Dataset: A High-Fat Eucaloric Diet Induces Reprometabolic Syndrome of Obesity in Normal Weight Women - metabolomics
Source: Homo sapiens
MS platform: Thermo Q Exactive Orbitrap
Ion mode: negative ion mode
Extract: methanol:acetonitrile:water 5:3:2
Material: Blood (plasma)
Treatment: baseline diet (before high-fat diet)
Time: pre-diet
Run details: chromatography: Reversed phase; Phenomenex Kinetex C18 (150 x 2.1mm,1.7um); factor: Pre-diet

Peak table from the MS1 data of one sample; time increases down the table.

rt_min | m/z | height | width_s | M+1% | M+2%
0.11 | 118.926 | 2.2e5 | 3 | - | -
0.11 | 116.923 | 4.9e4 | 6 | - | -
0.17 | 131.035 | 1.5e4 | 6 | - | -
0.21 | 116.923 | 5.4e4 | 15 | - | -
0.24 | 117.931 | 1.4e4 | 15 | - | -
0.37 | 116.924 | 4.8e4 | 8 | - | -
0.45 | 118.926 | 2.0e5 | 3 | - | -
0.45 | 116.923 | 5.0e4 | 18 | - | -
0.46 | 216.853 | 3.6e5 | 1 | - | -
0.46 | 369.983 | 3.6e5 | 1 | - | -
0.47 | 692.018 | 4.0e5 | 1 | - | -
0.47 | 380.999 | 3.4e5 | 2 | - | -
0.47 | 391.009 | 2.2e5 | 5 | - | -
0.47 | 368.985 | 1.9e5 | 2 | - | -
0.47 | 317.991 | 1.6e5 | 2 | - | -
0.47 | 255.018 | 1.3e5 | 1 | - | -
0.47 | 420.010 | 1.3e5 | 2 | - | -
0.47 | 87.001 | 1.1e5 | 2 | - | -
0.47 | 688.525 | 1.0e5 | 2 | - | -
0.48 | 259.014 | 3.3e5 | 2 | - | -
0.48 | 161.960 | 1.6e5 | 2 | - | -
0.48 | 313.996 | 1.1e5 | 2 | - | -
0.48 | 286.001 | 8.8e4 | 1 | - | -
0.48 | 356.993 | 3.1e5 | 4 | - | -
0.48 | 354.994 | 3.0e5 | 5 | - | -
0.48 | 687.027 | 2.5e5 | 2 | 56 | -
0.48 | 176.992 | 2.5e5 | 4 | - | -
0.48 | 214.025 | 2.2e5 | 3 | - | -
0.48 | 230.982 | 2.0e5 | 3 | - | -
0.48 | 262.009 | 1.8e5 | 3 | - | -
0.48 | 191.004 | 1.5e5 | 1 | - | -
0.48 | 511.024 | 1.3e5 | 1 | - | -
0.48 | 336.519 | 1.2e5 | 1 | - | -
0.48 | 86.751 | 1.2e5 | 3 | - | -
0.49 | 130.032 | 4.2e5 | 3 | - | -
0.49 | 262.076 | 4.1e5 | 4 | - | -
0.49 | 299.020 | 3.5e5 | 2 | - | -
0.49 | 327.015 | 3.5e5 | 3 | - | -
0.49 | 677.541 | 3.3e5 | 1 | 59 | -
0.49 | 160.024 | 2.9e5 | 5 | - | -
0.49 | 271.025 | 2.8e5 | 3 | - | -
0.49 | 257.008 | 2.8e5 | 1 | - | -
0.49 | 229.984 | 2.6e5 | 2 | - | -
0.49 | 217.003 | 2.3e5 | 1 | - | -
0.49 | 290.005 | 2.1e5 | 2 | - | -
0.49 | 688.025 | 2.1e5 | 1 | - | -
0.49 | 298.012 | 2.0e5 | 3 | - | -
0.49 | 185.994 | 1.9e5 | 2 | - | -
0.49 | 345.025 | 1.7e5 | 4 | - | -
0.49 | 82.258 | 1.7e5 | 3 | - | -
0.49 | 361.020 | 1.6e5 | 3 | - | -
0.49 | 522.007 | 1.6e5 | 2 | - | -
0.49 | 202.987 | 1.6e5 | 1 | - | -
0.49 | 313.065 | 1.5e5 | 6 | - | -
0.49 | 843.059 | 1.3e5 | 1 | - | -
0.49 | 292.001 | 1.2e5 | 2 | - | -
0.49 | 305.999 | 1.1e5 | 3 | - | -
0.49 | 259.003 | 1.0e5 | 2 | - | -
0.49 | 127.039 | 7.3e4 | 2 | - | -
0.49 | 668.055 | 3.8e5 | 2 | 126 | -
0.49 | 211.987 | 3.5e5 | 2 | - | -
0.49 | 659.570 | 2.2e5 | 3 | - | -
0.49 | 496.046 | 1.9e5 | 3 | - | -
0.49 | 97.967 | 1.7e5 | 3 | - | -
0.49 | 283.025 | 1.5e5 | 3 | - | -
0.49 | 240.043 | 1.5e5 | 3 | - | -
0.49 | 177.992 | 1.4e5 | 5 | - | -
0.49 | 842.059 | 1.1e5 | 2 | - | -
0.50 | 172.008 | 3.0e5 | 3 | - | -
0.50 | 212.959 | 2.8e5 | 3 | - | -
0.50 | 256.001 | 2.3e5 | 3 | - | -
0.50 | 352.015 | 2.0e5 | 3 | - | -
0.50 | 254.994 | 1.9e5 | 3 | - | -
0.50 | 163.003 | 1.9e5 | 3 | - | -
0.50 | 228.990 | 1.9e5 | 2 | - | -
0.50 | 152.045 | 1.8e5 | 8 | - | -
0.50 | 913.213 | 1.7e5 | 2 | - | -
0.50 | 257.022 | 1.4e5 | 3 | - | -
0.50 | 969.132 | 1.4e5 | 3 | - | -
0.50 | 375.036 | 1.4e5 | 3 | - | -
0.50 | 125.986 | 1.4e5 | 2 | - | -
0.50 | 108.036 | 1.2e5 | 3 | - | -
0.50 | 185.513 | 1.1e5 | 2 | - | -
0.50 | 428.001 | 1.0e5 | 2 | - | -
0.50 | 69.014 | 9.9e4 | 2 | - | -
0.50 | 245.078 | 4.1e5 | 4 | - | -
0.50 | 486.061 | 4.0e5 | 3 | - | -
0.50 | 268.055 | 3.5e5 | 2 | - | -
0.50 | 951.160 | 3.4e5 | 2 | - | -
0.50 | 321.042 | 3.1e5 | 2 | - | -
0.50 | 353.996 | 2.6e5 | 4 | - | -
0.50 | 169.977 | 2.0e5 | 3 | - | -
0.50 | 246.086 | 1.6e5 | 2 | - | -
0.50 | 290.100 | 1.2e5 | 4 | - | -
0.50 | 129.066 | 1.2e5 | 3 | - | -
0.50 | 115.063 | 1.1e5 | 2 | - | -
0.50 | 217.083 | 1.1e5 | 5 | - | -
0.50 | 337.021 | 1.1e5 | 4 | - | -
0.50 | 642.093 | 1.0e5 | 3 | - | -
0.50 | 323.001 | 9.9e4 | 2 | - | -
0.51 | 273.073 | 2.9e5 | 3 | - | -
0.51 | 405.028 | 2.7e5 | 2 | - | -
0.51 | 269.009 | 1.6e5 | 3 | - | -
0.51 | 97.958 | 1.2e5 | 3 | - | -
0.51 | 129.018 | 4.1e5 | 5 | - | -
0.51 | 111.007 | 4.0e5 | 3 | - | -
0.51 | 194.927 | 3.7e5 | 2 | - | -
0.51 | 209.030 | 2.2e5 | 5 | - | -
0.51 | 444.970 | 2.1e5 | 3 | - | -
0.51 | 171.076 | 2.0e5 | 3 | - | -
0.51 | 98.963 | 1.4e5 | 2 | - | -
0.51 | 87.031 | 1.3e5 | 3 | - | -
0.51 | 111.928 | 1.1e5 | 1 | - | -
0.51 | 606.146 | 1.1e5 | 2 | - | -
0.52 | 117.018 | 3.8e5 | 3 | - | -
0.52 | 141.066 | 3.2e5 | 6 | - | -
0.52 | 231.062 | 2.9e5 | 4 | - | -
0.52 | 173.056 | 2.8e5 | 2 | - | -
0.52 | 207.014 | 2.6e5 | 5 | - | -
0.52 | 102.018 | 2.1e5 | 8 | - | -
0.52 | 387.036 | 1.9e5 | 2 | - | -
0.52 | 486.562 | 1.7e5 | 2 | - | -
0.52 | 124.044 | 1.6e5 | 2 | - | -
0.52 | 263.010 | 1.5e5 | 4 | - | -
0.52 | 719.094 | 1.4e5 | 2 | - | -
0.52 | 283.043 | 1.2e5 | 2 | - | -
0.52 | 255.048 | 1.2e5 | 2 | - | -
0.52 | 661.066 | 3.2e5 | 3 | 43 | 81
0.52 | 411.020 | 1.7e5 | 2 | - | -
0.52 | 161.011 | 1.5e5 | 4 | - | -
0.53 | 402.954 | 1.8e5 | 2 | - | -
0.53 | 658.056 | 9.9e4 | 1 | - | -
0.53 | 411.031 | 3.9e5 | 2 | 25 | -
0.53 | 170.832 | 3.1e5 | 4 | - | -
0.53 | 378.019 | 3.0e5 | 2 | - | -
0.53 | 168.836 | 2.3e5 | 3 | - | -
0.53 | 757.043 | 2.2e5 | 3 | - | -
0.53 | 172.829 | 2.0e5 | 2 | - | -
0.53 | 194.936 | 1.7e5 | 1 | - | -
0.53 | 311.037 | 9.3e4 | 2 | - | -
0.53 | 775.017 | 8.9e4 | 3 | - | -
0.53 | 367.005 | 8.7e4 | 2 | - | -
0.53 | 335.036 | 8.2e4 | 2 | - | -
0.53 | 117.029 | 7.0e4 | 5 | - | -
0.54 | 351.013 | 3.5e5 | 6 | - | -
0.54 | 446.976 | 1.6e5 | 2 | - | -
0.54 | 154.916 | 7.3e4 | 3 | - | -
0.54 | 245.043 | 6.2e4 | 3 | - | -
0.55 | 444.981 | 3.2e5 | 3 | - | -
0.55 | 208.867 | 2.5e5 | 3 | - | -
0.55 | 174.946 | 2.5e5 | 3 | - | -
0.55 | 675.037 | 1.8e5 | 2 | - | -
0.55 | 445.978 | 1.5e5 | 3 | - | -
0.55 | 772.009 | 1.4e5 | 2 | - | -
0.55 | 524.985 | 1.2e5 | 1 | - | -
0.55 | 82.970 | 4.2e5 | 4 | - | -
0.55 | 206.869 | 3.6e5 | 2 | - | -
0.55 | 148.863 | 3.5e5 | 3 | - | -
0.55 | 194.946 | 3.5e5 | 2 | - | -
0.55 | 88.987 | 2.0e5 | 5 | - | -
0.55 | 180.498 | 1.8e5 | 6 | - | -
0.55 | 176.935 | 1.8e5 | 3 | - | -
0.55 | 98.973 | 1.3e5 | 5 | - | -
0.55 | 196.894 | 1.1e5 | 4 | - | -
0.55 | 786.975 | 8.8e4 | 3 | - | -
0.55 | 171.040 | 8.4e4 | 4 | - | -
0.56 | 274.105 | 3.9e5 | 3 | - | -
0.56 | 340.001 | 3.3e5 | 3 | - | -
0.56 | 185.950 | 3.2e5 | 3 | - | -
0.56 | 125.034 | 3.2e5 | 7 | - | -
0.56 | 354.986 | 3.1e5 | 2 | - | -
0.56 | 149.044 | 2.9e5 | 3 | - | -
0.56 | 227.984 | 2.6e5 | 3 | - | -
0.56 | 432.976 | 2.6e5 | 3 | - | -
0.56 | 161.841 | 2.4e5 | 3 | - | -
0.56 | 200.973 | 2.3e5 | 3 | - | -
0.56 | 290.993 | 2.1e5 | 4 | - | -
0.56 | 159.844 | 2.1e5 | 3 | - | -
0.56 | 368.986 | 2.0e5 | 3 | - | -
0.56 | 331.481 | 1.8e5 | 2 | - | -
0.56 | 515.992 | 1.7e5 | 2 | 43 | 74
0.56 | 193.035 | 1.7e5 | 3 | - | -
0.56 | 383.486 | 1.7e5 | 2 | - | -
0.56 | 760.952 | 1.6e5 | 3 | - | -
0.56 | 436.487 | 1.6e5 | 2 | - | -
0.56 | 411.984 | 1.5e5 | 3 | - | -
0.56 | 375.985 | 1.4e5 | 4 | - | -
0.56 | 156.983 | 1.4e5 | 3 | - | -
0.56 | 131.001 | 1.4e5 | 5 | - | -
0.56 | 434.972 | 1.4e5 | 2 | - | -
0.56 | 489.492 | 1.4e5 | 1 | - | -
0.56 | 441.973 | 1.3e5 | 3 | - | -
0.56 | 395.968 | 1.3e5 | 3 | - | -
0.56 | 184.942 | 1.2e5 | 3 | - | -
0.56 | 224.007 | 1.1e5 | 2 | - | -
0.56 | 422.480 | 1.1e5 | 2 | - | -
0.56 | 357.994 | 1.0e5 | 3 | - | -
0.56 | 539.949 | 1.0e5 | 1 | - | -
0.56 | 177.859 | 9.8e4 | 3 | - | -
0.56 | 725.978 | 8.7e4 | 2 | - | -
0.56 | 727.978 | 8.7e4 | 2 | - | -
0.56 | 466.984 | 8.2e4 | 2 | - | -
0.56 | 166.061 | 7.5e4 | 4 | - | -
0.56 | 188.023 | 6.3e4 | 2 | - | -
0.56 | 405.960 | 5.8e4 | 2 | - | -
0.56 | 246.982 | 4.3e5 | 3 | - | -
0.56 | 250.976 | 4.2e5 | 3 | - | -
0.56 | 330.482 | 3.6e5 | 2 | - | -
0.56 | 355.985 | 3.2e5 | 2 | - | -
0.56 | 299.986 | 3.1e5 | 2 | - | -
0.56 | 462.990 | 3.0e5 | 2 | - | -
0.56 | 328.485 | 3.0e5 | 2 | - | -
0.56 | 409.986 | 2.6e5 | 2 | - | -
0.56 | 108.918 | 2.6e5 | 2 | - | -
0.56 | 305.977 | 2.5e5 | 2 | - | -
0.56 | 74.939 | 2.3e5 | 3 | - | -
0.56 | 464.986 | 2.3e5 | 2 | - | -
0.56 | 106.921 | 2.2e5 | 3 | - | -
0.56 | 357.982 | 2.2e5 | 2 | - | -
0.56 | 256.016 | 2.1e5 | 5 | - | -
0.56 | 460.993 | 1.9e5 | 2 | - | -
0.56 | 415.948 | 1.9e5 | 3 | - | -
0.56 | 190.892 | 1.7e5 | 3 | - | -
0.56 | 91.965 | 1.7e5 | 2 | - | -
0.56 | 407.990 | 1.7e5 | 2 | - | -
0.56 | 463.988 | 1.6e5 | 1 | - | -
0.56 | 408.987 | 1.5e5 | 1 | - | -
0.56 | 490.490 | 1.5e5 | 2 | 45 | -
0.56 | 252.974 | 1.5e5 | 2 | - | -
0.56 | 358.979 | 1.4e5 | 2 | - | -
0.56 | 382.486 | 1.4e5 | 2 | - | -
0.56 | 485.979 | 1.4e5 | 2 | - | -
0.56 | 351.977 | 1.3e5 | 4 | - | -
0.56 | 421.481 | 1.2e5 | 2 | - | -
0.56 | 461.992 | 1.2e5 | 2 | - | -
0.56 | 417.946 | 1.2e5 | 2 | - | -
0.56 | 332.479 | 1.1e5 | 2 | - | -
0.56 | 110.916 | 1.1e5 | 2 | - | -
0.56 | 152.001 | 1.1e5 | 3 | - | -
0.56 | 384.484 | 1.1e5 | 2 | - | -
0.56 | 302.981 | 1.1e5 | 3 | - | -
0.56 | 353.987 | 1.1e5 | 2 | - | -
0.56 | 726.972 | 1.0e5 | 3 | - | -
0.56 | 447.983 | 1.0e5 | 2 | - | -
0.56 | 275.481 | 1.0e5 | 2 | - | -
0.56 | 174.860 | 9.0e4 | 4 | - | -
0.56 | 487.494 | 8.4e4 | 1 | - | -
0.56 | 284.993 | 7.7e4 | 3 | - | -
0.56 | 308.099 | 7.1e4 | 1 | - | -
0.56 | 178.949 | 6.9e4 | 2 | - | -
0.56 | 448.979 | 6.3e4 | 2 | - | -
0.57 | 147.029 | 3.4e5 | 4 | - | -
0.57 | 226.976 | 2.9e5 | 5 | - | -
0.57 | 164.835 | 2.2e5 | 2 | - | -
0.57 | 201.802 | 2.0e5 | 3 | - | -
0.57 | 167.996 | 1.5e5 | 4 | - | -
0.57 | 124.990 | 1.5e5 | 4 | - | -
0.57 | 140.045 | 1.5e5 | 8 | - | -
0.57 | 189.040 | 1.5e5 | 2 | - | -
0.57 | 192.889 | 1.4e5 | 3 | - | -
0.57 | 149.011 | 1.1e5 | 3 | - | -
0.57 | 208.934 | 9.9e4 | 3 | - | -
0.57 | 161.893 | 7.4e4 | 55 | - | -
0.57 | 295.005 | 7.0e4 | 3 | - | -
0.57 | 170.056 | 5.8e4 | 3 | - | -
0.57 | 176.858 | 5.1e4 | 2 | - | -
0.57 | 195.050 | 4.1e5 | 3 | - | -
0.57 | 111.019 | 3.4e5 | 7 | - | -
0.57 | 136.050 | 3.3e5 | 8 | - | -
0.57 | 182.031 | 3.2e5 | 2 | - | -
0.57 | 160.061 | 2.0e5 | 3 | - | -
0.57 | 349.006 | 1.7e5 | 2 | - | -
0.57 | 96.921 | 1.5e5 | 3 | - | -
0.57 | 369.983 | 1.4e5 | 3 | - | -
0.57 | 180.859 | 1.3e5 | 4 | - | -
0.57 | 200.931 | 1.1e5 | 3 | - | -
0.57 | 116.003 | 1.0e5 | 3 | - | -
0.57 | 168.831 | 1.0e5 | 2 | - | -
0.57 | 178.858 | 9.1e4 | 2 | - | -
0.57 | 158.938 | 8.2e4 | 3 | - | -
0.57 | 222.010 | 7.6e4 | 3 | - | -
0.57 | 210.931 | 7.4e4 | 4 | - | -
0.57 | 173.842 | 7.3e4 | 2 | - | -
0.57 | 118.000 | 7.2e4 | 2 | - | -
0.58 | 286.026 | 3.0e5 | 3 | - | -
0.58 | 130.050 | 2.9e5 | 3 | - | -
0.58 | 156.865 | 2.5e5 | 3 | - | -
0.58 | 176.836 | 2.1e5 | 2 | - | -
0.58 | 151.873 | 1.9e5 | 3 | - | -
0.58 | 181.000 | 1.8e5 | 2 | - | -
0.58 | 156.924 | 1.6e5 | 3 | - | -
0.58 | 140.009 | 1.4e5 | 2 | - | -
0.58 | 322.002 | 1.3e5 | 2 | - | -
0.58 | 360.997 | 1.3e5 | 2 | - | -
0.58 | 366.986 | 1.0e5 | 3 | - | -
0.58 | 175.839 | 9.9e4 | 2 | - | -
0.58 | 184.012 | 7.4e4 | 2 | - | -
0.58 | 157.036 | 6.6e4 | 3 | - | -
0.58 | 80.024 | 4.4e4 | 2 | - | -
0.58 | 118.013 | 3.7e4 | 2 | - | -
0.58 | 157.862 | 3.5e5 | 3 | - | -
0.58 | 124.014 | 3.3e5 | 2 | - | -
0.58 | 199.010 | 3.2e5 | 2 | - | -
0.58 | 204.994 | 3.2e5 | 1 | - | -
0.58 | 724.975 | 3.1e5 | 3 | - | -
0.58 | 165.837 | 3.0e5 | 2 | - | -
0.58 | 112.998 | 3.0e5 | 2 | - | -
0.58 | 163.839 | 3.0e5 | 2 | - | -
0.58 | 165.040 | 2.9e5 | 3 | - | -
0.58 | 688.997 | 2.0e5 | 3 | - | -
0.58 | 403.951 | 1.8e5 | 2 | - | -
0.58 | 463.954 | 1.6e5 | 3 | - | -
0.58 | 690.004 | 1.5e5 | 1 | - | -
0.58 | 437.918 | 1.4e5 | 2 | - | -
0.58 | 710.980 | 1.3e5 | 1 | - | -
0.58 | 139.025 | 1.3e5 | 2 | - | -
0.58 | 90.018 | 1.2e5 | 3 | - | -
0.58 | 123.019 | 9.7e4 | 6 | - | -
0.58 | 150.030 | 9.2e4 | 2 | - | -
0.58 | 693.005 | 8.4e4 | 2 | - | -
0.58 | 120.055 | 6.3e4 | 3 | - | -
0.58 | 379.024 | 6.2e4 | 2 | - | -
0.58 | 153.030 | 4.9e4 | 3 | - | -
0.58 | 182.056 | 4.6e4 | 2 | - | -
0.58 | 151.050 | 4.1e4 | 2 | - | -
0.59 | 201.025 | 3.5e5 | 1 | - | -
0.59 | 84.008 | 3.2e5 | 8 | - | -
0.59 | 122.035 | 3.2e5 | 8 | - | -
0.59 | 206.031 | 3.2e5 | 2 | - | -
0.59 | 139.870 | 2.9e5 | 1 | - | -
0.59 | 91.002 | 2.7e5 | 3 | - | -
0.59 | 98.965 | 2.5e5 | 2 | - | -
0.59 | 99.924 | 2.4e5 | 2 | - | -
0.59 | 114.018 | 2.3e5 | 8 | - | -
0.59 | 187.009 | 2.2e5 | 1 | - | -
0.59 | 264.998 | 2.0e5 | 1 | - | -
0.59 | 189.087 | 1.8e5 | 2 | - | -
0.59 | 187.041 | 1.8e5 | 1 | - | -
0.59 | 129.029 | 1.7e5 | 5 | - | -
0.59 | 134.035 | 1.6e5 | 4 | - | -
0.59 | 217.003 | 1.6e5 | 1 | - | -
0.59 | 139.001 | 1.6e5 | 1 | - | -
0.59 | 144.029 | 1.5e5 | 7 | - | -
0.59 | 148.051 | 1.5e5 | 5 | - | -
0.59 | 172.946 | 1.4e5 | 1 | - | -
0.59 | 151.006 | 1.4e5 | 2 | - | -
0.59 | 125.000 | 1.4e5 | 2 | - | -
0.59 | 112.014 | 1.3e5 | 2 | - | -
0.59 | 96.019 | 1.3e5 | 2 | - | -
0.59 | 169.863 | 1.3e5 | 1 | - | -
0.59 | 110.023 | 1.3e5 | 4 | - | -
0.59 | 335.982 | 1.2e5 | 3 | - | -
0.59 | 143.070 | 1.2e5 | 3 | - | -
0.59 | 123.055 | 1.2e5 | 2 | - | -
0.59 | 138.030 | 1.2e5 | 5 | - | -
0.59 | 264.989 | 1.2e5 | 1 | - | -
0.59 | 343.047 | 1.1e5 | 2 | - | -
0.59 | 155.045 | 1.0e5 | 3 | - | -
0.59 | 112.039 | 9.5e4 | 6 | - | -
0.59 | 176.980 | 9.2e4 | 1 | - | -
0.59 | 138.889 | 9.1e4 | 3 | - | -
0.59 | 215.936 | 9.0e4 | 1 | - | -
0.59 | 154.933 | 8.4e4 | 1 | - | -
0.59 | 152.936 | 8.0e4 | 2 | - | -
0.59 | 142.050 | 7.1e4 | 3 | - | -
0.59 | 126.018 | 6.9e4 | 3 | - | -
0.59 | 121.013 | 6.6e4 | 1 | - | -
0.59 | 65.997 | 6.4e4 | 3 | - | -
0.59 | 171.051 | 5.7e4 | 1 | - | -
0.59 | 112.003 | 5.3e4 | 6 | - | -
0.59 | 150.886 | 5.3e4 | 1 | - | -
0.59 | 255.233 | 4.7e4 | 2 | - | -
0.59 | 113.059 | 4.1e4 | 2 | - | -
0.59 | 116.024 | 4.1e4 | 2 | - | -
0.59 | 135.970 | 3.5e5 | 2 | - | -
0.59 | 150.889 | 3.2e5 | 2 | - | -
0.59 | 127.000 | 2.9e5 | 2 | - | -
0.59 | 254.990 | 2.8e5 | 1 | - | -
0.59 | 73.028 | 2.7e5 | 2 | - | -
0.59 | 260.024 | 2.5e5 | 1 | - | -
0.59 | 165.004 | 2.5e5 | 2 | - | -
0.59 | 146.982 | 2.4e5 | 1 | - | -
0.59 | 234.976 | 2.2e5 | 2 | - | -
0.59 | 220.028 | 1.9e5 | 1 | - | -
0.59 | 198.028 | 1.7e5 | 1 | - | -
0.59 | 118.898 | 1.6e5 | 2 | - | -
0.59 | 73.969 | 1.4e5 | 2 | - | -
0.59 | 143.045 | 1.0e5 | 12 | - | -
0.59 | 152.886 | 1.0e5 | 1 | - | -
0.59 | 443.921 | 9.7e4 | 3 | - | -
0.59 | 171.077 | 9.5e4 | 2 | - | -
0.59 | 235.974 | 9.2e4 | 1 | - | -
0.59 | 236.971 | 8.8e4 | 1 | - | -
0.59 | 127.014 | 8.7e4 | 4 | - | -
0.59 | 213.879 | 8.5e4 | 3 | - | -
0.59 | 318.015 | 8.3e4 | 4 | - | -
0.59 | 124.039 | 4.5e4 | 2 | - | -
0.60 | 181.050 | 3.6e5 | 1 | - | -
0.60 | 321.966 | 3.2e5 | 3 | - | -
0.60 | 144.011 | 1.8e5 | 1 | - | -
